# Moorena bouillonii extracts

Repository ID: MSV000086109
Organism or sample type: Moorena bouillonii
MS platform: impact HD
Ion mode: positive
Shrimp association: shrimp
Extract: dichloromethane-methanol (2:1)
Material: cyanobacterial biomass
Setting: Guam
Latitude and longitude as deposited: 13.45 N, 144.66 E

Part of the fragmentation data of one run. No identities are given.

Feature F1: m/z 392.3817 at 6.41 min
392.3814 = 100.0
323.2429 = 2.6
311.3012 = 5.7
310.3017 = 7.0
293.2756 = 3.3
279.1558 = 2.6
275.2603 = 4.1
225.0262 = 3.1
219.1927 = 3.2
184.1476 = 3.7
173.0744 = 9.1
156.1163 = 2.5
155.0634 = 2.5
153.1049 = 4.9
150.0043 = 3.4
149.1100 = 4.6
149.0002 = 7.4
142.0961 = 4.4
139.0866 = 3.1
135.0896 = 3.9
125.0711 = 2.7
121.0728 = 4.0
114.0626 = 4.5
111.0909 = 7.1
109.0726 = 5.9
107.0566 = 4.0
105.0413 = 3.2
97.0700 = 7.7
97.0353 = 4.8
95.0557 = 3.2
93.0405 = 3.2
85.0696 = 2.9
83.0539 = 5.7
81.0364 = 3.5
69.0351 = 5.5

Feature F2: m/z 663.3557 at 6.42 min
663.3546 = 100.0
622.3095 = 4.5
621.3067 = 12.6
579.3235 = 5.7
578.3195 = 28.2
577.3158 = 68.5
576.3040 = 7.5
575.2996 = 14.1
536.2704 = 12.8
535.2678 = 35.4
534.2571 = 3.6
533.2538 = 3.8

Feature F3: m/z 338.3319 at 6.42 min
338.3316 = 69.9
257.2550 = 10.1
256.2495 = 100.0
209.1152 = 11.1
205.1721 = 10.5
149.1088 = 15.1
135.0894 = 13.6
128.0808 = 18.3
121.0736 = 24.9
111.0529 = 12.2
109.0735 = 19.8
107.0565 = 11.8
105.0409 = 10.8
102.0622 = 12.5
100.0466 = 18.5
97.0711 = 14.8
97.0343 = 14.4
93.0398 = 22.0
83.0546 = 29.0
81.0383 = 17.2

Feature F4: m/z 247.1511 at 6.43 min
189.0900 = 3.2
165.0912 = 10.5
148.0626 = 24.8
125.0653 = 3.9
124.0610 = 100.0
107.0300 = 5.2

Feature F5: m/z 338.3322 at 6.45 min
338.3332 = 33.6
296.3160 = 9.4
257.2503 = 11.5
256.2491 = 100.0
177.1423 = 9.4
167.9719 = 24.4
149.1089 = 15.9
142.0968 = 20.8
135.0925 = 17.0
121.0761 = 17.2
111.0518 = 18.7
109.0741 = 13.7
107.0575 = 13.7
102.0601 = 11.2
100.0470 = 11.5
97.0708 = 36.0
95.0550 = 12.0
93.0393 = 20.7
83.0540 = 22.7
69.0368 = 11.4

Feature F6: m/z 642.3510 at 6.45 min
642.3500 = 48.2
640.4410 = 3.4
639.4412 = 3.3
609.3741 = 10.0
608.3741 = 34.3
607.3776 = 43.1
606.3723 = 100.0
592.2859 = 3.9
571.2706 = 3.3
562.3292 = 3.6
561.3339 = 4.5
560.3277 = 10.7
534.2976 = 4.2
532.2984 = 10.5
359.0190 = 5.8
357.0596 = 3.4
356.0626 = 7.5
355.0613 = 19.4
300.0509 = 3.0
299.0503 = 9.1
284.9964 = 9.3
238.0628 = 3.3
237.0629 = 14.4

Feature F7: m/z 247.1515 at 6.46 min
245.1982 = 3.4
189.0948 = 4.7
165.0933 = 10.5
149.0672 = 5.6
148.0622 = 23.5
124.0602 = 100.0
107.0315 = 9.4

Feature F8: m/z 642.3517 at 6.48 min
642.3497 = 52.0
639.4374 = 6.3
609.3740 = 13.6
608.3730 = 38.4
607.3760 = 37.8
606.3737 = 100.0
592.2861 = 3.0
562.3237 = 3.1
560.3302 = 8.2
534.2989 = 5.1
533.3036 = 4.8
532.2975 = 14.7
372.0926 = 3.9
371.0917 = 7.6
361.0190 = 3.2
360.0237 = 3.2
359.0190 = 11.0
357.0598 = 6.1
356.0600 = 12.8
355.0607 = 35.4
341.0067 = 3.4
301.0445 = 3.0
300.0504 = 4.3
299.0486 = 17.2
285.9983 = 5.6
284.9962 = 11.7
281.0393 = 4.2
266.9843 = 3.8
239.0603 = 3.3
238.0642 = 7.3
237.0637 = 30.3
225.0249 = 4.3
223.0481 = 8.0
167.0350 = 4.8

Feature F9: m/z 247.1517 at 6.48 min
165.0925 = 6.7
149.0642 = 6.2
148.0632 = 27.5
125.0627 = 4.2
124.0603 = 100.0
107.0324 = 12.3
83.0283 = 6.3

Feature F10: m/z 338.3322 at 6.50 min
338.3311 = 15.2
336.1723 = 8.0
303.2940 = 4.5
296.3175 = 4.8
258.2540 = 5.9
257.2540 = 4.5
256.2506 = 52.1
169.9690 = 6.4
168.9717 = 10.1
167.9719 = 100.0
149.1091 = 7.6
139.0856 = 5.5
128.0802 = 8.8
125.0687 = 4.8
121.0754 = 5.5
97.0353 = 6.2
95.0552 = 15.0
83.0534 = 12.6
74.0631 = 5.6
69.0387 = 5.0

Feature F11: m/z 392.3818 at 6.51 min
392.3826 = 47.7
313.3174 = 4.1
312.3152 = 43.6
310.3026 = 5.4
269.1702 = 14.2
268.1683 = 100.0
267.1587 = 9.1
254.1436 = 4.0
253.1425 = 18.3
241.1437 = 6.7
227.1302 = 3.8
225.1440 = 4.1
224.1393 = 6.2
223.1320 = 4.7
214.1169 = 3.6
213.1100 = 3.9
211.1305 = 6.1
209.1139 = 5.2
197.1120 = 5.4
195.0991 = 4.1
185.1129 = 4.5
183.0979 = 4.8
181.0807 = 3.8
177.1439 = 4.4
174.0774 = 4.7
173.0742 = 10.8
157.0770 = 4.3
148.9991 = 6.8
135.0906 = 6.4
134.0696 = 4.4
121.0758 = 6.0
109.0737 = 8.0
97.0706 = 4.3
97.0342 = 4.5
95.0566 = 4.8
83.0537 = 10.4

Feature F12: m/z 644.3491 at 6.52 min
644.3481 = 23.3
642.3521 = 33.3
609.3745 = 8.1
608.3723 = 23.4
607.3763 = 30.3
606.3737 = 65.3
560.3349 = 5.7
532.2995 = 14.4
429.0816 = 9.6
373.0749 = 6.0
371.0912 = 19.1
360.0194 = 7.9
359.0201 = 24.4
358.0601 = 6.6
357.0594 = 18.0
356.0623 = 35.8
355.0605 = 100.0
341.0075 = 5.5
303.0113 = 4.7
301.0484 = 5.9
300.0509 = 13.1
299.0497 = 45.9
297.0697 = 4.8
285.9967 = 9.4
284.9972 = 26.7
281.0391 = 13.4
266.9845 = 7.4
239.0683 = 7.3
238.0634 = 16.5
237.0633 = 81.6
225.0282 = 10.2
224.0471 = 6.1
223.0467 = 23.7
167.0333 = 7.6
149.0209 = 6.3
73.0128 = 6.7

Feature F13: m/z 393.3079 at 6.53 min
393.3076 = 62.7
313.3165 = 10.2
312.3127 = 39.9
310.2992 = 5.7
270.1736 = 3.6
269.1714 = 23.9
268.1692 = 100.0
267.1600 = 9.3
253.1434 = 21.1
241.1426 = 5.1
239.1227 = 3.8
227.1288 = 3.6
225.1451 = 4.3
224.1381 = 6.3
215.1263 = 3.5
214.1178 = 4.0
211.1293 = 5.5
209.1159 = 5.5
197.1123 = 6.8
195.0984 = 3.7
185.1143 = 3.8
183.0992 = 5.3
174.0823 = 3.6
173.0770 = 9.8
171.0933 = 3.8
157.0762 = 3.7
149.0008 = 8.8
145.0780 = 4.5
144.0562 = 5.4
134.0737 = 3.9
121.0732 = 3.8
111.0529 = 4.5
93.0400 = 3.9
83.0545 = 10.0
81.0386 = 3.6
69.0360 = 3.8

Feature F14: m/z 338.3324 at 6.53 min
338.3324 = 8.0
336.1707 = 9.1
256.2505 = 26.1
169.9684 = 9.5
168.9761 = 6.4
167.9724 = 100.0
149.1084 = 3.9
135.0911 = 6.1
121.0752 = 3.3
109.0740 = 3.1
107.0569 = 3.1
97.0718 = 5.6
97.0351 = 4.0
95.0571 = 3.5
81.0366 = 3.2

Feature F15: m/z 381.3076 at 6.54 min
381.3062 = 100.0
299.3035 = 20.4
298.2986 = 80.0
284.2762 = 3.9
269.1730 = 8.1
268.1679 = 13.9
255.1614 = 4.6
242.1481 = 5.1
241.1423 = 12.0
229.1415 = 3.4
228.1339 = 8.8
227.1264 = 6.2
215.1231 = 6.5
214.1173 = 13.6
213.1116 = 8.6
211.1318 = 9.4
209.1131 = 8.2
199.0907 = 6.8
198.1171 = 4.1
197.1125 = 17.1
195.0958 = 4.2
185.1114 = 8.5
183.0968 = 7.6
173.1114 = 3.7
173.0743 = 14.0
171.0975 = 8.3
169.0776 = 7.2
157.0788 = 4.3
155.0636 = 4.7
145.0779 = 5.5
137.0188 = 4.3
121.0744 = 4.0
121.0397 = 4.6
111.0893 = 3.4
109.0355 = 7.8
97.0347 = 15.9

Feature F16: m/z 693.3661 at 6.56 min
693.3668 = 78.4
691.5620 = 3.4
691.5135 = 3.2
652.3201 = 6.8
651.3124 = 9.6
650.3117 = 6.0
635.3115 = 7.1
634.3112 = 46.2
633.3058 = 100.0
602.2872 = 6.2
601.2816 = 14.5
592.2725 = 6.4
591.2725 = 12.6
575.2894 = 6.6
574.2874 = 34.6
573.2850 = 85.0
564.2988 = 5.5
563.2966 = 7.6
560.2345 = 3.2
559.2303 = 8.6
549.2507 = 5.1
532.2414 = 8.4
531.2359 = 18.9
515.2356 = 4.1
503.2397 = 4.9
473.2320 = 7.6
459.2120 = 5.3
321.2089 = 6.7
185.1081 = 3.8
117.0414 = 5.7

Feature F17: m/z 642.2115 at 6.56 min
640.4407 = 11.8
640.2308 = 12.3
639.4400 = 10.9
639.2297 = 11.5
606.3738 = 7.4
598.1837 = 6.2
597.1791 = 9.7
592.2829 = 7.7
496.1565 = 5.1
429.0840 = 11.7
372.0911 = 7.4
371.0915 = 12.9
360.0192 = 11.3
359.0200 = 20.8
357.0598 = 17.4
356.0633 = 34.8
355.0606 = 100.0
341.0097 = 6.2
303.0068 = 6.7
301.0501 = 8.3
300.0507 = 14.5
299.0503 = 34.2
297.0699 = 5.8
286.9957 = 8.2
285.9988 = 6.9
284.9976 = 37.5
281.0367 = 15.3
266.9836 = 9.2
239.0765 = 7.0
238.0662 = 15.5
237.0631 = 76.5
226.0294 = 5.1
225.0252 = 14.8
223.0462 = 19.2
167.0331 = 10.1
149.0208 = 7.0

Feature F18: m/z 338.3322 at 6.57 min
338.3324 = 8.2
303.2929 = 3.1
257.2532 = 5.6
256.2503 = 41.9
218.8513 = 3.2
177.1431 = 3.9
169.9673 = 11.7
168.9750 = 9.3
167.9725 = 100.0
153.1050 = 3.1
149.1093 = 3.4
135.0968 = 3.5
114.0655 = 3.4
111.0527 = 3.2
100.0466 = 4.6
97.0718 = 4.9
91.0254 = 3.1

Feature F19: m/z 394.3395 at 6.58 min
394.3394 = 100.0
324.2512 = 0.6
323.2493 = 3.3
322.2419 = 3.8
312.3144 = 1.5
269.1715 = 1.3
268.1686 = 3.6
253.1435 = 1.0
135.0744 = 1.1
134.0713 = 14.4

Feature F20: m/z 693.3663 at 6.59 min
693.3654 = 44.8
691.4756 = 4.0
652.3206 = 3.3
651.3204 = 6.6
635.3136 = 8.9
634.3097 = 41.9
633.3083 = 100.0
602.2866 = 3.7
601.2787 = 9.2
592.2662 = 5.7
591.2616 = 10.1
575.2877 = 5.5
574.2869 = 32.0
573.2844 = 70.8
564.3063 = 3.4
563.2996 = 6.4
560.2338 = 3.3
559.2311 = 8.2
550.2583 = 3.6
549.2531 = 5.2
532.2337 = 4.7
531.2386 = 18.2
473.2279 = 7.5
459.2144 = 6.2
117.0432 = 5.5

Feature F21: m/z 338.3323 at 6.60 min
338.3360 = 12.1
336.1746 = 4.4
257.2533 = 7.0
256.2497 = 40.9
219.1945 = 3.4
218.8527 = 3.3
191.1586 = 5.2
169.9668 = 6.4
168.9732 = 5.1
167.9720 = 100.0
153.1101 = 3.2
135.0912 = 8.0
128.0801 = 3.6
125.0672 = 4.0
123.0914 = 3.3
121.0752 = 7.7
114.0622 = 3.9
97.0727 = 5.1
97.0361 = 6.5
93.0410 = 3.1
88.0457 = 3.0
86.0279 = 3.5
81.0387 = 3.0

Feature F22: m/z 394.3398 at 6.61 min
394.3398 = 100.0
324.2534 = 0.7
323.2494 = 3.0
322.2428 = 3.5
268.1682 = 1.6
135.0748 = 1.2
134.0714 = 15.0

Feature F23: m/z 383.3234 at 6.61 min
383.3237 = 22.8
381.3834 = 15.7
381.3073 = 100.0
380.3812 = 14.8
365.3102 = 7.4
363.2966 = 7.9
299.3015 = 66.0
298.2980 = 75.5
268.1684 = 18.7
253.1813 = 6.9
241.1424 = 15.9
228.1343 = 6.5
225.1457 = 7.2
214.1196 = 14.8
199.0935 = 8.9
197.1143 = 11.9
195.0983 = 6.9
185.1132 = 8.5
183.0978 = 20.9
173.0757 = 7.9
171.0952 = 15.1
169.0788 = 9.7
157.0786 = 11.7
149.1096 = 6.3
145.0764 = 10.0
123.0530 = 9.4
111.0880 = 7.8
110.0412 = 7.0
109.0367 = 55.7
107.0573 = 9.7
105.0405 = 9.1
97.0351 = 54.0
95.0561 = 8.5
81.0387 = 9.2
79.0224 = 7.5
69.0354 = 12.5

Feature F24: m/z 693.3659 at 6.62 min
693.3661 = 44.4
651.3230 = 6.1
650.3111 = 3.4
635.3113 = 10.6
634.3104 = 41.7
633.3069 = 100.0
602.2834 = 5.5
601.2817 = 12.7
592.2963 = 3.9
591.2867 = 7.6
591.2601 = 9.2
575.2945 = 6.5
574.2878 = 27.3
573.2851 = 75.4
563.3013 = 3.7
560.2372 = 3.1
559.2324 = 7.8
549.2479 = 3.5
532.2381 = 6.5
531.2348 = 17.1
515.2480 = 3.6
503.2416 = 5.5
473.2299 = 7.4
459.2141 = 3.8

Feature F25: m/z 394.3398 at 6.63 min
394.3398 = 100.0
324.2531 = 0.7
323.2495 = 3.3
322.2425 = 3.6
268.1676 = 1.0
135.0745 = 1.5
134.0712 = 14.1

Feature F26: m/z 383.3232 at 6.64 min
383.3222 = 46.0
381.3877 = 14.1
381.3064 = 49.5
380.3767 = 7.1
365.3096 = 5.4
299.3012 = 53.1
298.2992 = 77.0
271.1935 = 8.2
268.1672 = 9.6
229.1415 = 6.6
214.1169 = 11.8
211.1307 = 4.6
203.1601 = 4.8
203.1279 = 5.7
197.1139 = 10.1
195.0976 = 4.8
183.0957 = 12.1
181.0765 = 5.4
171.0928 = 6.1
169.0815 = 4.7
159.0964 = 9.0
157.0789 = 8.7
149.1084 = 9.1
145.0771 = 6.1
133.0753 = 4.5
123.0533 = 18.8
121.0752 = 5.8
121.0390 = 5.0
111.0890 = 23.3
110.0410 = 4.9
109.0364 = 100.0
98.0373 = 4.6
97.0350 = 53.1
95.0538 = 6.7
83.0174 = 4.7
69.0357 = 20.2

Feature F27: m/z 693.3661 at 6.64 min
693.3665 = 31.6
651.3181 = 4.8
649.3055 = 3.7
635.3138 = 10.4
634.3108 = 47.4
633.3077 = 100.0
602.2863 = 5.6
601.2815 = 11.3
592.2646 = 4.7
591.2603 = 8.2
575.2922 = 6.0
574.2886 = 32.7
573.2852 = 71.5
563.2997 = 3.2
560.2378 = 3.2
559.2330 = 6.9
549.2495 = 3.4
532.2421 = 4.6
531.2373 = 17.1
515.2441 = 3.1
473.2298 = 6.8

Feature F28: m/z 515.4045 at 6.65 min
237.0932 = 16.7
194.1036 = 12.4
193.1003 = 100.0

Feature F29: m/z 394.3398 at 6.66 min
394.3398 = 100.0
324.2535 = 0.8
323.2495 = 3.8
322.2426 = 3.8
135.0748 = 1.6
134.0715 = 14.7

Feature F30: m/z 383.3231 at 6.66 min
383.3209 = 66.1
381.3784 = 4.7
381.3111 = 7.5
381.1767 = 5.8
380.3730 = 5.3
299.3020 = 29.2
298.2988 = 42.3
273.2041 = 4.4
271.1912 = 13.3
255.1927 = 7.4
253.1840 = 7.5
215.1596 = 4.7
213.9674 = 7.8
185.1133 = 4.6
177.1054 = 4.8
161.1086 = 5.9
159.0951 = 6.3
157.0795 = 6.9
149.1068 = 4.6
147.0928 = 10.9
137.1060 = 7.7
133.0758 = 6.5
123.0896 = 4.8
123.0533 = 16.0
121.0720 = 5.3
119.0590 = 4.7
112.0939 = 6.8
111.0891 = 44.3
110.0388 = 7.8
109.0372 = 100.0
107.0560 = 10.4
105.0413 = 4.6
97.0349 = 82.7
81.0368 = 10.0
79.0219 = 5.0
69.0357 = 25.5

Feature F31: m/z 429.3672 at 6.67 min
429.3658 = 14.6
233.1369 = 5.6
219.1202 = 6.0
205.1039 = 16.4
201.1072 = 5.0
191.0871 = 15.9
187.0913 = 3.6
179.0864 = 3.2
177.1057 = 3.5
177.0701 = 15.0
175.0904 = 8.0
166.0728 = 12.3
165.0687 = 100.0
163.0898 = 18.4
149.0723 = 11.5
137.0715 = 3.7
135.0551 = 3.1

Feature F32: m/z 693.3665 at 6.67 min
693.3662 = 30.9
651.3224 = 4.2
649.3022 = 3.5
635.3144 = 9.3
634.3097 = 49.0
633.3073 = 100.0
602.2857 = 6.3
601.2813 = 12.0
592.2585 = 3.2
591.2591 = 8.8
575.2925 = 5.3
574.2885 = 31.6
573.2845 = 79.5
563.3001 = 3.5
559.2320 = 8.1
549.2465 = 3.7
532.2412 = 7.3
531.2373 = 17.4
503.2399 = 3.0
474.2323 = 3.4
473.2272 = 8.9
459.2139 = 3.1

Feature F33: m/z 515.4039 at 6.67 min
237.0935 = 15.2
194.1043 = 10.9
193.1005 = 100.0

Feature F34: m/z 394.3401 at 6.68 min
394.3398 = 100.0
324.2527 = 0.6
323.2492 = 3.5
322.2432 = 3.5
135.0746 = 1.3
134.0713 = 14.7
109.0362 = 0.5

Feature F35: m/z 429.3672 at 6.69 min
429.3673 = 11.7
233.1379 = 3.9
219.1205 = 9.3
205.1042 = 14.7
201.1081 = 4.3
191.0871 = 14.8
187.0927 = 3.2
177.1074 = 3.4
177.0703 = 15.9
175.0906 = 6.2
166.0727 = 10.2
165.0687 = 100.0
164.0928 = 3.0
163.0892 = 17.1
149.0725 = 13.0
137.0713 = 4.9

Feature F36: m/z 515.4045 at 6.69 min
237.0929 = 15.1
194.1041 = 12.7
193.1002 = 100.0

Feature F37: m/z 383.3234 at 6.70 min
383.3227 = 44.2
381.3812 = 17.6
381.3072 = 4.7
380.3824 = 11.8
365.3074 = 7.8
300.3042 = 5.4
299.3020 = 48.8
298.2976 = 100.0
271.1920 = 6.7
255.1973 = 5.0
217.1405 = 4.0
211.1308 = 4.1
203.1269 = 4.0
201.1488 = 3.8
175.1239 = 4.8
161.1099 = 5.3
159.0944 = 5.3
145.0778 = 11.6
137.1061 = 3.9
135.0925 = 8.9
123.0922 = 4.5
123.0546 = 5.4
121.0757 = 6.4
119.0593 = 6.4
112.0918 = 8.2
111.0907 = 19.8
110.0389 = 7.5
109.0738 = 4.5
109.0362 = 66.3
107.0575 = 8.3
105.0405 = 9.5
97.0344 = 62.8
95.0549 = 5.6
93.0393 = 3.9
81.0378 = 6.1
69.0358 = 25.2

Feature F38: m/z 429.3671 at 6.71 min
429.3669 = 13.1
233.1381 = 3.6
219.1206 = 9.8
205.1038 = 16.5
201.1075 = 3.8
191.0870 = 16.5
187.0913 = 4.0
177.0705 = 20.9
175.0907 = 6.0
173.1116 = 3.5
166.0724 = 12.6
165.0690 = 100.0
163.0895 = 17.1
149.0724 = 14.9
137.0712 = 6.3
135.0562 = 4.6
95.0557 = 3.2

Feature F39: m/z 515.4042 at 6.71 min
515.4046 = 3.4
238.0976 = 3.1
237.0942 = 15.0
194.1040 = 13.6
193.1006 = 100.0

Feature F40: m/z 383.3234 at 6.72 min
383.3219 = 51.8
381.3840 = 12.4
365.3114 = 3.8
300.3047 = 8.1
299.3027 = 17.5
298.2973 = 22.4
271.1942 = 5.7
255.1940 = 3.9
253.1770 = 7.6
237.0991 = 4.2
227.1632 = 4.8
177.1051 = 4.6
175.1250 = 4.9
171.0964 = 3.8
163.1251 = 5.0
161.1079 = 3.9
161.0699 = 4.9
159.0941 = 5.2
149.1091 = 7.4
149.0705 = 5.9
147.0943 = 3.9
135.0907 = 7.4
133.0815 = 3.8
131.0588 = 5.6
121.0772 = 3.6
121.0377 = 4.1
111.0889 = 22.9
110.0384 = 4.6
109.0732 = 5.5
109.0362 = 100.0
107.0593 = 4.1
105.0400 = 8.8
97.0353 = 62.2
95.0557 = 4.8
81.0374 = 8.5
69.0352 = 16.8
